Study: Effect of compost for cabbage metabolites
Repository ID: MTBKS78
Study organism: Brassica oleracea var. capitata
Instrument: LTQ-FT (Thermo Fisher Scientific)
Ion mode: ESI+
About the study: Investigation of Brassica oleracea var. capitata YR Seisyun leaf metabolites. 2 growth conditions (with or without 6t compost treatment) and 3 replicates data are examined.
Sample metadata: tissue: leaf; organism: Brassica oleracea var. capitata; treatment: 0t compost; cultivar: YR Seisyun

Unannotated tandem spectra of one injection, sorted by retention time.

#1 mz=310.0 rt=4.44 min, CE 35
• 282.0 100
• 246.1 54
• 268.0 53
• 244.1 30
• 204.0 18
• 202.0 9
• 247.1 8
• 245.3 8
• 209.3 7
• 208.2 5
• 177.1 5
• 210.3 3
• 267.3 3
• 211.1 3
• 225.0 2
• 175.1 2
• 240.1 2
• 180.1 2

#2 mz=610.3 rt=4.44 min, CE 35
• 448.2 100
• 397.2 87
• 449.2 23
• 577.3 22
• 398.3 21
• 436.1 16
• 195.1 15
• 365.2 11
• 368.3 9
• 578.3 8
• 236.2 7
• 366.2 4
• 437.2 3
• 174.2 3
• 592.3 3
• 369.3 3
• 434.3 2
• 591.3 2

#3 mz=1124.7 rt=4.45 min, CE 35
• 1066.6 100
• 1065.6 63
• 1106.7 23
• 1105.8 16
• 995.6 8
• 994.6 6
• 1096.7 4
• 1038.6 3
• 1037.6 2

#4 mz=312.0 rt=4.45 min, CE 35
• 284.0 100
• 246.0 67
• 269.9 57
• 248.1 31
• 203.9 21
• 283.3 17
• 247.1 16
• 206.0 10
• 210.2 8
• 211.2 7
• 177.0 6
• 269.1 6
• 209.1 5
• 282.5 4
• 245.2 4
• 249.1 3
• 242.1 3
• 208.1 3

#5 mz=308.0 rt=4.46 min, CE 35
• 280.0 100
• 244.0 87
• 266.0 52
• 202.1 30
• 245.1 12
• 209.2 8
• 175.1 7
• 208.1 6
• 238.0 3
• 180.1 3
• 216.1 2

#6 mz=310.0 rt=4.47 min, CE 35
• 282.0 100
• 246.0 56
• 267.9 55
• 244.1 28
• 204.0 21
• 202.0 10
• 245.2 10
• 247.1 8
• 177.0 6
• 209.1 5
• 208.2 5
• 175.1 3
• 211.2 3
• 210.1 2

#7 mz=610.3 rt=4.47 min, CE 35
• 448.2 100
• 397.3 92
• 449.2 25
• 577.3 20
• 398.3 19
• 195.1 15
• 436.1 14
• 365.2 11
• 368.2 10
• 578.3 8
• 236.3 7
• 366.2 4
• 437.3 3
• 592.2 3
• 224.1 3
• 174.1 2
• 434.3 2
• 369.3 2

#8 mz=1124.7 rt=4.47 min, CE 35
• 1066.6 100
• 1065.7 59
• 1106.7 23
• 1105.7 13
• 995.6 6
• 1038.6 5
• 994.6 4
• 1096.7 3
• 864.5 3
• 1067.5 2

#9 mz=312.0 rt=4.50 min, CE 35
• 284.0 100
• 270.0 60
• 246.1 51
• 248.2 31
• 204.0 20
• 247.1 14
• 206.0 9
• 283.1 5
• 211.1 5
• 177.1 4
• 210.0 4
• 242.0 4
• 209.3 3
• 179.1 3
• 227.1 3
• 208.2 3
• 245.2 3
• 181.9 3

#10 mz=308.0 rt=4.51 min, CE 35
• 280.0 100
• 244.1 83
• 265.9 53
• 202.1 28
• 245.1 13
• 175.1 9
• 209.1 9
• 208.1 6
• 180.2 4
• 238.1 3
• 216.1 3
• 223.0 2

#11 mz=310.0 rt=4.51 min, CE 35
• 282.0 100
• 246.0 67
• 268.0 52
• 244.0 25
• 204.0 18
• 202.0 11
• 247.2 9
• 209.1 7
• 177.1 6
• 208.2 5
• 175.0 4
• 240.0 3
• 225.0 3
• 218.1 2
• 180.1 2

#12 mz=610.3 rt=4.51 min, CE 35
• 448.2 100
• 397.3 97
• 449.3 26
• 577.3 22
• 398.3 22
• 436.1 15
• 195.1 15
• 365.2 13
• 368.2 10
• 578.4 8
• 236.2 7
• 592.2 5
• 366.2 4
• 437.2 4
• 174.2 3
• 434.2 3
• 369.3 3
• 224.3 2

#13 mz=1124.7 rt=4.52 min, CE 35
• 1066.6 100
• 1065.7 95
• 1105.7 24
• 1106.7 23
• 994.6 7
• 995.6 6
• 1038.7 5
• 1096.6 3
• 1095.6 3
• 1037.7 3
• 863.5 3
• 898.5 2
• 864.5 2

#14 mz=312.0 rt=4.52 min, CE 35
• 284.1 100
• 246.0 69
• 269.9 56
• 248.1 30
• 204.0 22
• 247.0 13
• 283.4 12
• 205.9 11
• 210.1 8
• 211.2 7
• 177.2 5
• 209.2 4
• 179.1 4
• 241.9 3
• 208.3 3
• 249.1 3
• 282.1 2

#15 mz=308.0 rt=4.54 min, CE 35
• 280.0 100
• 244.1 84
• 265.9 53
• 202.0 25
• 245.1 12
• 208.2 8
• 175.1 8
• 209.2 7
• 180.1 3
• 238.1 3
• 223.0 2

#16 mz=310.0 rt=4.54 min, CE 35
• 282.0 100
• 246.0 58
• 267.9 50
• 244.1 29
• 204.0 17
• 202.1 8
• 209.1 7
• 247.0 7
• 245.1 6
• 177.0 5
• 208.1 4
• 240.1 3
• 211.0 3
• 175.1 3
• 210.1 2

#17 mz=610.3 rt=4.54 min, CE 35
• 448.2 100
• 397.3 92
• 449.3 22
• 398.3 21
• 577.3 21
• 436.2 15
• 195.2 14
• 365.3 11
• 368.3 10
• 578.3 8
• 236.2 7
• 366.3 4
• 592.2 4
• 437.2 3
• 224.1 2
• 174.2 2
• 434.2 2

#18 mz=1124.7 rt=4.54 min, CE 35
• 1066.6 100
• 1065.6 82
• 1106.6 25
• 1105.6 18
• 995.6 7
• 994.7 6
• 1096.6 4
• 1038.7 3
• 1037.7 3
• 1095.6 3
• 864.6 2

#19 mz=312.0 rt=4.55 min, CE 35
• 284.0 100
• 269.9 60
• 246.0 59
• 248.0 30
• 204.0 21
• 283.2 15
• 247.0 13
• 206.1 7
• 210.1 6
• 211.2 6
• 177.1 6
• 249.1 5
• 209.1 4
• 245.2 3
• 182.2 3
• 179.0 3
• 205.2 3
• 208.1 3

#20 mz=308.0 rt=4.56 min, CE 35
• 280.1 100
• 244.0 89
• 266.0 52
• 202.0 27
• 245.1 12
• 209.2 8
• 208.1 8
• 175.0 8
• 180.2 4
• 238.0 2
• 222.9 2

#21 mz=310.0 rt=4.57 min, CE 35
• 282.0 100
• 246.1 51
• 267.9 48
• 244.0 27
• 204.0 16
• 202.1 10
• 245.2 8
• 209.2 6
• 247.2 6
• 177.1 6
• 208.1 5
• 211.2 4
• 210.2 2
• 240.0 2
• 175.0 2

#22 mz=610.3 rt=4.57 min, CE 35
• 448.2 100
• 397.2 87
• 449.2 22
• 398.3 21
• 577.3 20
• 195.2 16
• 436.1 15
• 365.2 13
• 368.2 10
• 578.3 7
• 236.1 7
• 366.2 4
• 592.3 4
• 437.2 3
• 434.2 3
• 174.2 3
• 224.3 2
• 369.3 2

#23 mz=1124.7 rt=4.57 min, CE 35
• 1066.6 100
• 1065.6 49
• 1106.7 26
• 1105.7 10
• 995.5 6
• 1038.7 5
• 994.5 4
• 1096.7 4
• 864.5 2

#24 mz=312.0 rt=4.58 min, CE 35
• 284.0 100
• 246.0 54
• 270.0 48
• 248.1 24
• 204.0 17
• 247.1 14
• 206.0 9
• 269.4 8
• 283.1 8
• 177.0 6
• 210.2 6
• 211.2 5
• 209.2 4
• 249.1 4
• 245.1 3
• 242.0 3
• 182.2 2
• 208.2 2

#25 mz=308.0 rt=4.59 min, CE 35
• 280.1 100
• 244.1 85
• 265.9 51
• 202.0 31
• 245.1 11
• 209.1 9
• 208.1 7
• 175.1 6
• 180.2 3
• 238.1 3

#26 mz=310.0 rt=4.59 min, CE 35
• 282.0 100
• 267.9 54
• 246.1 54
• 244.0 27
• 204.0 20
• 247.1 10
• 202.0 10
• 245.4 8
• 208.2 8
• 177.0 5
• 209.1 5
• 175.0 3
• 211.1 3
• 210.1 3
• 180.0 3
• 218.1 3

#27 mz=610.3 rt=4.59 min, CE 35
• 448.2 100
• 397.2 88
• 449.2 24
• 577.3 22
• 398.2 21
• 436.1 15
• 195.2 14
• 365.2 12
• 368.2 9
• 236.2 7
• 578.2 7
• 366.2 4
• 437.2 4
• 592.3 3
• 174.1 3
• 224.2 2

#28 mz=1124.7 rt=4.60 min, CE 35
• 1066.6 100
• 1065.6 67
• 1106.6 29
• 1105.6 17
• 995.6 8
• 994.7 5
• 1038.8 4
• 1096.6 4
• 1095.6 3
• 1037.7 3
• 863.5 2
• 864.4 2

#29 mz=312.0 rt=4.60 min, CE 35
• 284.0 100
• 246.0 68
• 270.0 65
• 248.0 33
• 204.0 22
• 247.1 17
• 283.2 17
• 206.0 11
• 210.1 6
• 211.2 6
• 177.0 5
• 249.1 4
• 209.1 4
• 179.1 3
• 282.1 3
• 227.0 3
• 182.1 3
• 208.2 2

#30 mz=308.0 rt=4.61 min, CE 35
• 280.1 100
• 244.1 87
• 266.0 52
• 202.1 27
• 245.1 12
• 174.9 9
• 209.1 8
• 208.1 6
• 180.2 3
• 216.1 2

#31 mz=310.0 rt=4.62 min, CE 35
• 281.9 100
• 246.1 52
• 267.9 50
• 244.0 26
• 203.9 20
• 202.0 9
• 245.2 8
• 247.1 7
• 177.1 5
• 208.1 5
• 209.1 4
• 175.1 3
• 211.1 3
• 224.9 2
• 240.1 2
• 210.1 2

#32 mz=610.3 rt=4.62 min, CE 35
• 448.2 100
• 397.2 93
• 449.2 25
• 398.3 25
• 577.3 22
• 436.1 15
• 195.1 13
• 365.2 11
• 368.2 11
• 578.4 8
• 236.2 7
• 592.2 4
• 366.3 4
• 437.2 3
• 434.1 3
• 591.4 3
• 369.3 3
• 174.2 2

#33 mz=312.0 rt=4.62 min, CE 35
• 284.0 100
• 246.0 61
• 270.1 56
• 248.1 34
• 204.0 25
• 283.2 17
• 247.1 16
• 206.0 9
• 210.1 7
• 269.3 7
• 177.1 7
• 211.1 5
• 249.1 4
• 209.2 3
• 179.0 3
• 227.0 3
• 182.1 3
• 205.1 3

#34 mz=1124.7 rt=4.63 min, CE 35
• 1066.7 100
• 1065.7 88
• 1106.7 26
• 1105.7 21
• 995.6 7
• 994.6 6
• 1038.6 4
• 1096.8 3
• 1037.6 3
• 1095.6 3
• 898.5 2
• 863.5 2

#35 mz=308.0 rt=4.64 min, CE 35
• 280.0 100
• 244.0 90
• 265.9 55
• 202.0 29
• 245.0 13
• 209.2 8
• 175.0 8
• 208.1 7
• 238.0 3
• 180.1 3
• 216.1 3
• 223.0 2

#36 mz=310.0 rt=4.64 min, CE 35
• 282.0 100
• 246.1 52
• 268.0 51
• 244.0 31
• 204.0 17
• 245.4 10
• 247.1 9
• 202.1 8
• 209.1 6
• 208.2 5
• 177.1 5
• 210.1 3
• 211.2 3
• 175.1 3
• 240.1 3
• 225.1 2
• 180.2 2

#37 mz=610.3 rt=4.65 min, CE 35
• 448.2 100
• 397.3 74
• 449.3 43
• 398.3 37
• 577.3 17
• 195.1 13
• 578.4 13
• 436.2 13
• 365.2 11
• 368.1 10
• 236.2 6
• 366.2 5
• 369.2 5
• 592.3 4
• 437.1 4
• 192.2 4
• 404.3 3
• 196.2 3

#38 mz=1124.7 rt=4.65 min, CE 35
• 1065.7 100
• 1066.6 93
• 1106.7 23
• 1105.7 23
• 994.6 7
• 995.7 7
• 1095.7 4
• 1038.6 3
• 1037.7 3
• 1096.7 3
• 863.7 2

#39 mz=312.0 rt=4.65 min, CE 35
• 284.0 100
• 246.0 62
• 270.1 53
• 248.1 32
• 247.1 14
• 204.1 14
• 206.0 14
• 283.1 14
• 211.1 7
• 210.1 6
• 203.5 5
• 269.2 5
• 177.1 5
• 227.0 4
• 249.1 4
• 209.1 4
• 242.1 3
• 179.1 3

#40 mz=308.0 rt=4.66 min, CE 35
• 280.0 100
• 244.0 81
• 265.9 49
• 202.1 26
• 245.1 12
• 209.2 9
• 208.1 7
• 175.1 7
• 238.0 4
• 223.0 3
• 216.1 3
• 180.1 2

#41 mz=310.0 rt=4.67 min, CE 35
• 282.0 100
• 246.1 64
• 268.0 54
• 244.1 28
• 204.1 19
• 202.0 9
• 247.2 8
• 281.4 8
• 245.1 8
• 208.1 6
• 209.0 6
• 177.1 5
• 175.0 3
• 180.1 3
• 210.1 3
• 240.0 3
• 211.2 2
• 225.1 2

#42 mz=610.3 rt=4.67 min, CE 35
• 448.2 100
• 397.3 85
• 449.3 40
• 398.4 37
• 577.3 20
• 195.2 16
• 436.1 13
• 365.3 11
• 368.2 10
• 578.3 10
• 236.1 8
• 366.2 8
• 437.2 5
• 592.3 4
• 196.2 3
• 369.2 3
• 174.2 3
• 224.3 2

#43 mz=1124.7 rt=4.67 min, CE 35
• 1066.6 100
• 1065.6 59
• 1106.7 20
• 1105.8 17
• 995.6 6
• 994.7 6
• 1038.6 4
• 1096.7 3
• 1095.6 3
• 863.5 2

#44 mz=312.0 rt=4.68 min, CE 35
• 284.0 100
• 246.1 62
• 270.1 55
• 248.1 32
• 204.0 23
• 283.2 21
• 247.2 16
• 206.0 11
• 177.0 8
• 211.1 7
• 269.2 6
• 210.1 6
• 249.1 5
• 245.1 4
• 178.9 4
• 208.2 4
• 209.2 4
• 242.1 3

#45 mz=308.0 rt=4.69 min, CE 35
• 280.1 100
• 244.1 91
• 266.0 50
• 202.0 29
• 245.2 16
• 209.2 9
• 175.0 8
• 208.1 8
• 238.0 4
• 223.1 3

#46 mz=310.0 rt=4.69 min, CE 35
• 282.0 100
• 246.1 54
• 268.0 52
• 244.1 25
• 204.1 17
• 202.1 8
• 245.2 7
• 247.1 7
• 209.2 6
• 177.1 4
• 208.2 4
• 211.2 3
• 175.1 3
• 210.2 2
• 225.1 2

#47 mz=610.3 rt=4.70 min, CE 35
• 448.2 100
• 397.2 90
• 449.3 24
• 398.3 21
• 577.2 21
• 436.1 16
• 195.1 13
• 365.2 12
• 368.2 10
• 578.3 8
• 236.2 7
• 592.3 5
• 366.2 4
• 437.2 4
• 174.2 3
• 434.2 2
• 336.2 2
• 224.2 2

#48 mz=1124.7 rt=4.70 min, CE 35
• 1066.6 100
• 1065.6 83
• 1106.6 25
• 1105.7 20
• 995.6 9
• 994.6 7
• 1038.6 4
• 1096.7 4
• 1095.7 4
• 1037.6 3
• 863.5 3
• 864.6 2
• 1062.7 2

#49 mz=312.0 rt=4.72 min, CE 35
• 284.1 100
• 246.0 66
• 270.1 39
• 248.0 33
• 204.0 21
• 283.2 18
• 247.0 17
• 269.5 16
• 206.0 9
• 177.1 7
• 211.1 6
• 210.2 6
• 209.1 4
• 249.1 4
• 242.0 4
• 227.0 3
• 208.1 3
• 205.1 2

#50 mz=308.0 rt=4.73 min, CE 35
• 280.0 100
• 244.1 87
• 266.0 55
• 202.0 27
• 245.1 13
• 175.0 9
• 209.1 8
• 208.1 7
• 180.2 4
• 237.9 2
• 223.1 2

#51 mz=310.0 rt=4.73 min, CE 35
• 282.0 100
• 246.1 51
• 268.0 47
• 244.1 26
• 203.9 16
• 202.0 9
• 245.4 9
• 247.2 9
• 208.0 5
• 209.1 5
• 177.1 4
• 175.1 3
• 224.9 3
• 211.1 3
• 240.0 3
• 210.1 2
• 180.1 2

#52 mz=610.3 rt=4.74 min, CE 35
• 448.2 100
• 397.3 89
• 449.2 23
• 398.3 20
• 577.3 19
• 436.2 14
• 195.1 14
• 365.3 12
• 368.3 8
• 578.3 8
• 236.2 6
• 366.2 4
• 592.2 4
• 437.2 3
• 434.2 3
• 369.3 2
• 224.1 2
• 591.3 2

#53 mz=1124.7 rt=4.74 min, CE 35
• 1066.7 100
• 1065.7 88
• 1106.6 27
• 1105.7 22
• 994.6 7
• 995.6 6
• 1038.8 4
• 1096.7 3
• 1095.7 3
• 863.5 3
• 1037.6 2

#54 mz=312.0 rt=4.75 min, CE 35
• 284.1 100
• 246.0 59
• 269.9 58
• 248.1 27
• 204.0 19
• 247.1 12
• 283.2 10
• 206.1 7
• 211.1 7
• 249.1 5
• 210.1 5
• 177.1 5
• 242.1 4
• 208.1 3
• 245.2 3
• 209.2 3
• 226.9 3
• 205.3 2

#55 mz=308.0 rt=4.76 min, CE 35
• 280.0 100
• 244.0 91
• 266.0 57
• 202.1 28
• 245.2 14
• 209.2 10
• 208.2 9
• 175.1 8
• 180.2 3
• 238.1 3
• 223.0 2
• 216.2 2

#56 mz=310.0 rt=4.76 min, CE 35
• 282.0 100
• 246.1 58
• 268.1 53
• 244.1 27
• 204.0 18
• 202.1 10
• 247.2 8
• 209.1 7
• 245.1 7
• 177.1 6
• 208.1 4
• 175.0 3
• 210.2 3
• 240.1 3
• 180.3 2
• 225.1 2

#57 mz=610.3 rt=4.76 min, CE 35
• 448.3 100
• 397.3 85
• 577.3 23
• 449.3 21
• 398.3 20
• 436.1 14
• 195.1 13
• 365.3 11
• 368.1 10
• 578.4 7
• 236.2 7
• 366.3 4
• 437.3 3
• 592.3 3
• 174.3 3
• 434.2 2
• 224.2 2
• 380.3 2

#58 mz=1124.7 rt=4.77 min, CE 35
• 1065.6 100
• 1066.7 98
• 1106.6 24
• 1105.7 23
• 994.6 8
• 995.6 6
• 1038.7 4
• 1095.6 4
• 1037.6 4
• 1096.7 3

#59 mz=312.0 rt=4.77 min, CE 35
• 284.0 100
• 246.0 54
• 269.9 44
• 248.1 30
• 204.0 20
• 283.2 17
• 247.1 17
• 206.1 10
• 269.2 9
• 211.2 7
• 177.1 7
• 245.2 6
• 210.1 6
• 209.1 4
• 179.1 3
• 249.1 3
• 282.2 3
• 242.1 3

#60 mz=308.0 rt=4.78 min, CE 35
• 280.1 100
• 244.0 92
• 266.0 53
• 202.1 28
• 245.1 14
• 209.2 10
• 175.1 9
• 208.2 8
• 180.2 3
• 238.1 2

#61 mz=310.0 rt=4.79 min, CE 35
• 282.0 100
• 246.0 57
• 268.0 53
• 244.0 26
• 204.1 17
• 202.1 9
• 247.1 8
• 209.2 6
• 245.0 6
• 177.1 5
• 208.1 4
• 175.1 4
• 240.0 2
• 210.2 2

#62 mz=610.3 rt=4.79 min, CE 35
• 448.2 100
• 397.2 80
• 398.3 26
• 449.2 25
• 577.3 19
• 436.1 15
• 195.1 13
• 365.3 11
• 368.2 10
• 578.3 9
• 236.1 9
• 366.4 4
• 369.2 3
• 437.2 3
• 174.2 3
• 592.3 2
• 348.3 2
• 224.2 2

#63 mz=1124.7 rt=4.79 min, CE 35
• 1066.6 100
• 1065.7 80
• 1106.6 26
• 1105.7 18
• 995.6 7
• 994.6 7
• 1096.7 4
• 1038.7 4
• 1095.6 3
• 1037.7 2
• 863.5 2
• 864.5 2

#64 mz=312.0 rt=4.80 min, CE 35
• 284.0 100
• 270.0 59
• 246.0 54
• 248.1 30
• 204.0 18
• 247.1 16
• 283.1 14
• 206.1 8
• 211.2 7
• 177.1 7
• 210.1 6
• 249.2 5
• 244.9 4
• 242.0 3
• 209.2 3

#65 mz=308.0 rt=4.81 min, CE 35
• 280.0 100
• 244.0 87
• 265.9 53
• 202.0 26
• 245.1 11
• 209.2 9
• 208.1 9
• 175.1 8
• 238.1 3
• 180.1 3

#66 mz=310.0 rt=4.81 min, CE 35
• 282.0 100
• 246.1 58
• 268.0 49
• 244.0 28
• 204.1 20
• 202.0 10
• 247.2 10
• 245.2 8
• 177.0 6
• 209.1 6
• 208.1 6
• 210.1 3
• 240.1 3
• 175.0 3
• 180.2 2
• 225.0 2

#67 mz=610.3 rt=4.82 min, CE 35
• 448.2 100
• 397.3 100
• 449.2 48
• 398.4 41
• 577.3 19
• 436.1 17
• 195.2 13
• 578.3 13
• 365.2 10
• 368.2 9
• 366.2 9
• 236.2 8
• 437.3 6
• 592.2 6
• 369.2 6
• 434.2 3
• 224.2 3
• 196.1 3

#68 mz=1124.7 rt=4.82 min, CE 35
• 1065.7 100
• 1066.7 79
• 1105.7 23
• 1106.7 20
• 994.6 8
• 995.6 5
• 1038.7 4
• 1095.7 4
• 1037.7 3
• 1096.7 3
• 863.5 2

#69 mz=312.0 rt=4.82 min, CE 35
• 284.1 100
• 269.9 58
• 246.1 57
• 248.1 34
• 204.0 21
• 283.2 11
• 247.1 10
• 206.1 9
• 211.1 7
• 177.1 6
• 210.0 4
• 242.0 4
• 249.1 4
• 182.1 3
• 208.1 3
• 245.2 3
• 179.0 3
• 209.1 2

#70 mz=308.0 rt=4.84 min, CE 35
• 280.0 100
• 244.0 93
• 266.0 51
• 202.1 27
• 245.1 12
• 209.2 8
• 175.1 7
• 208.1 6
• 180.2 4
• 238.0 3

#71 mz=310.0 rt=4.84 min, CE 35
• 282.0 100
• 268.0 54
• 246.0 54
• 244.0 31
• 204.0 17
• 247.2 10
• 202.1 9
• 245.3 7
• 209.1 6
• 281.4 5
• 177.2 4
• 211.2 4
• 208.2 3
• 180.1 3
• 225.0 3
• 239.9 3
• 175.0 2
• 210.2 2

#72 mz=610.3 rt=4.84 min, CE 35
• 448.3 100
• 397.3 90
• 398.4 30
• 449.3 24
• 577.3 21
• 195.1 13
• 436.2 11
• 365.3 11
• 368.2 10
• 578.4 10
• 366.3 6
• 236.2 6
• 592.2 3
• 224.1 3
• 434.2 2
• 369.3 2
• 336.3 2
• 437.2 2

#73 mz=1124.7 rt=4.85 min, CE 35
• 1066.7 100
• 1065.7 81
• 1106.6 26
• 1105.7 20
• 995.8 7
• 994.7 6
• 1096.7 4
• 1038.6 4
• 1037.8 3
• 1095.7 3
• 863.5 2
• 864.6 2
• 1067.5 2

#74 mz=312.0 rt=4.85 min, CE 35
• 284.0 100
• 246.1 61
• 270.0 53
• 248.1 35
• 204.0 20
• 247.1 14
• 283.3 13
• 206.1 10
• 210.1 7
• 269.4 6
• 211.1 6
• 249.1 5
• 177.1 5
• 209.1 4
• 182.2 3
• 227.1 3
• 208.1 3
• 242.1 3
